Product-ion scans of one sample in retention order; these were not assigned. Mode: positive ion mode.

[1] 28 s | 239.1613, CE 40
BEGIN PEAKS
mass: 180.9041 intensity: 100
mass: 239.1628 intensity: 59
mass: 112.8958 intensity: 26
mass: 164.9301 intensity: 10
mass: 131.1173 intensity: 5
END PEAKS

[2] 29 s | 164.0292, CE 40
BEGIN PEAKS
mass: 62.9822 intensity: 100
mass: 120.0033 intensity: 42
mass: 120.9660 intensity: 26
mass: 164.0289 intensity: 21
mass: 60.0813 intensity: 14
mass: 105.0436 intensity: 13
mass: 104.0426 intensity: 9
mass: 103.0400 intensity: 9
mass: 61.0847 intensity: 6
mass: 86.0318 intensity: 5
END PEAKS

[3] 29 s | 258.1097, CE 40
BEGIN PEAKS
mass: 104.1071 intensity: 100
mass: 258.1094 intensity: 39
mass: 124.9997 intensity: 24
mass: 86.0967 intensity: 17
mass: 184.0729 intensity: 13
mass: 60.0812 intensity: 7
mass: 105.1110 intensity: 4
END PEAKS

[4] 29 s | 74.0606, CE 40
BEGIN PEAKS
mass: 74.0605 intensity: 100
mass: 56.0500 intensity: 77
mass: 57.0340 intensity: 44
mass: 71.0297 intensity: 3
END PEAKS

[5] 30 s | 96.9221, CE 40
BEGIN PEAKS
mass: 96.9220 intensity: 100
mass: 70.0658 intensity: 33
mass: 79.0553 intensity: 11
mass: 56.9652 intensity: 9
mass: 69.0705 intensity: 8
END PEAKS

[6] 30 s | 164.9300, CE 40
BEGIN PEAKS
mass: 164.9297 intensity: 100
mass: 62.9822 intensity: 41
mass: 70.0656 intensity: 6
mass: 105.0436 intensity: 3
mass: 86.9930 intensity: 2
mass: 120.0799 intensity: 2
END PEAKS

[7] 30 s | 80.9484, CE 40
BEGIN PEAKS
mass: 80.9482 intensity: 100
mass: 79.0546 intensity: 57
mass: 53.0393 intensity: 20
mass: 54.0347 intensity: 7
END PEAKS

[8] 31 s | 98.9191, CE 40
BEGIN PEAKS
mass: 72.0448 intensity: 100
mass: 98.9191 intensity: 95
mass: 81.0703 intensity: 57
mass: 80.9742 intensity: 55
mass: 70.0655 intensity: 50
mass: 71.0494 intensity: 40
mass: 57.0427 intensity: 26
END PEAKS

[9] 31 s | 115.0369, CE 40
BEGIN PEAKS
mass: 70.0655 intensity: 100
END PEAKS

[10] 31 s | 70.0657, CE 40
BEGIN PEAKS
mass: 70.0656 intensity: 100
mass: 68.0499 intensity: 2
END PEAKS

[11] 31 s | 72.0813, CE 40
BEGIN PEAKS
mass: 55.0548 intensity: 100
mass: 72.0812 intensity: 81
mass: 57.0579 intensity: 28
mass: 56.0499 intensity: 4
mass: 53.0392 intensity: 4
END PEAKS

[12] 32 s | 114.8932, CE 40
BEGIN PEAKS
mass: 70.0656 intensity: 100
END PEAKS

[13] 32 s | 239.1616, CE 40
BEGIN PEAKS
mass: 180.9038 intensity: 100
mass: 239.1625 intensity: 59
mass: 112.8955 intensity: 20
mass: 164.9305 intensity: 7
mass: 136.0767 intensity: 6
END PEAKS

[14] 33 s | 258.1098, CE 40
BEGIN PEAKS
mass: 104.1071 intensity: 100
mass: 258.1093 intensity: 40
mass: 124.9997 intensity: 25
mass: 86.0968 intensity: 16
mass: 184.0729 intensity: 13
mass: 60.0813 intensity: 8
mass: 105.1107 intensity: 5
END PEAKS

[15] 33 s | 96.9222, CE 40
BEGIN PEAKS
mass: 96.9220 intensity: 100
mass: 79.0549 intensity: 15
mass: 70.0651 intensity: 13
mass: 69.0707 intensity: 12
END PEAKS

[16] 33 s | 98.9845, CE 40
BEGIN PEAKS
mass: 98.9844 intensity: 100
mass: 80.9739 intensity: 2
mass: 81.0704 intensity: 1
END PEAKS

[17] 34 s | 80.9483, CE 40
BEGIN PEAKS
mass: 79.0545 intensity: 100
mass: 80.9482 intensity: 81
mass: 53.0391 intensity: 35
mass: 56.9653 intensity: 5
END PEAKS

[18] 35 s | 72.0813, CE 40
BEGIN PEAKS
mass: 55.0547 intensity: 100
mass: 72.0812 intensity: 90
mass: 57.0578 intensity: 32
mass: 53.0391 intensity: 6
mass: 56.0500 intensity: 5
mass: 56.0581 intensity: 4
END PEAKS

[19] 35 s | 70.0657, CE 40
BEGIN PEAKS
mass: 70.0656 intensity: 100
mass: 68.0499 intensity: 2
END PEAKS

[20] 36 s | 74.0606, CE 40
BEGIN PEAKS
mass: 74.0604 intensity: 100
mass: 56.0500 intensity: 34
mass: 57.0340 intensity: 21
mass: 57.0616 intensity: 2
END PEAKS

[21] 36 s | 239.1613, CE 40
BEGIN PEAKS
mass: 239.1611 intensity: 100
mass: 180.9038 intensity: 40
mass: 136.0751 intensity: 12
mass: 164.9310 intensity: 5
mass: 70.0655 intensity: 5
END PEAKS

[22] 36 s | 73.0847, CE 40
BEGIN PEAKS
mass: 56.0582 intensity: 100
mass: 73.0848 intensity: 67
mass: 55.0548 intensity: 40
mass: 56.0502 intensity: 28
mass: 58.0611 intensity: 19
mass: 57.0341 intensity: 14
mass: 61.0111 intensity: 9
mass: 57.0580 intensity: 5
END PEAKS

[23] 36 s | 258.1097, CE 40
BEGIN PEAKS
mass: 104.1071 intensity: 100
mass: 258.1092 intensity: 38
mass: 124.9997 intensity: 24
mass: 86.0967 intensity: 16
mass: 184.0730 intensity: 13
mass: 60.0812 intensity: 8
END PEAKS

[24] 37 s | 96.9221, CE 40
BEGIN PEAKS
mass: 79.0543 intensity: 100
mass: 96.9220 intensity: 95
mass: 69.0701 intensity: 69
mass: 56.9653 intensity: 68
mass: 69.0336 intensity: 51
mass: 55.0183 intensity: 49
mass: 55.0547 intensity: 48
mass: 56.9428 intensity: 26
mass: 70.0287 intensity: 26
END PEAKS

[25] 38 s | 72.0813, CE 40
BEGIN PEAKS
mass: 55.0547 intensity: 100
mass: 72.0811 intensity: 79
mass: 57.0578 intensity: 28
mass: 53.0391 intensity: 5
mass: 56.0580 intensity: 4
END PEAKS

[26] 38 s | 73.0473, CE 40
BEGIN PEAKS
mass: 55.0548 intensity: 100
mass: 73.0473 intensity: 86
mass: 56.0582 intensity: 60
mass: 56.0501 intensity: 27
mass: 61.0109 intensity: 18
mass: 57.0339 intensity: 13
mass: 58.0612 intensity: 10
mass: 57.0579 intensity: 8
mass: 55.0183 intensity: 5
mass: 62.9902 intensity: 5
END PEAKS

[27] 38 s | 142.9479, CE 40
BEGIN PEAKS
mass: 124.9375 intensity: 100
mass: 98.0969 intensity: 66
mass: 84.0812 intensity: 59
mass: 100.0760 intensity: 58
mass: 58.0655 intensity: 53
mass: 72.0813 intensity: 50
mass: 70.0663 intensity: 44
mass: 98.0606 intensity: 42
mass: 69.0694 intensity: 41
mass: 85.0300 intensity: 40
END PEAKS

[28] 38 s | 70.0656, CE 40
BEGIN PEAKS
mass: 70.0655 intensity: 100
mass: 68.0499 intensity: 2
mass: 56.0261 intensity: 1
mass: 53.0028 intensity: 1
END PEAKS

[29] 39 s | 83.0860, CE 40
BEGIN PEAKS
mass: 55.0548 intensity: 100
mass: 56.0500 intensity: 57
mass: 83.0855 intensity: 7
mass: 71.0292 intensity: 4
END PEAKS

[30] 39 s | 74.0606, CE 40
BEGIN PEAKS
mass: 74.0605 intensity: 100
mass: 56.0501 intensity: 18
mass: 57.0341 intensity: 16
mass: 56.0580 intensity: 5
mass: 56.9650 intensity: 2
mass: 63.0077 intensity: 1
mass: 69.4196 intensity: 1
mass: 52.8836 intensity: 1
END PEAKS

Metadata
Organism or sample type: Homo sapiens
Instrument: Thermo Orbitrap Exploris 120
Preparation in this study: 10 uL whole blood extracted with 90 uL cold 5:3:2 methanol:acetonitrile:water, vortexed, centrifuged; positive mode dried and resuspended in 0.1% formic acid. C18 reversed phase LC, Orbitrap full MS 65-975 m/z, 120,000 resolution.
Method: positive ion mode, C18
Material: whole blood
This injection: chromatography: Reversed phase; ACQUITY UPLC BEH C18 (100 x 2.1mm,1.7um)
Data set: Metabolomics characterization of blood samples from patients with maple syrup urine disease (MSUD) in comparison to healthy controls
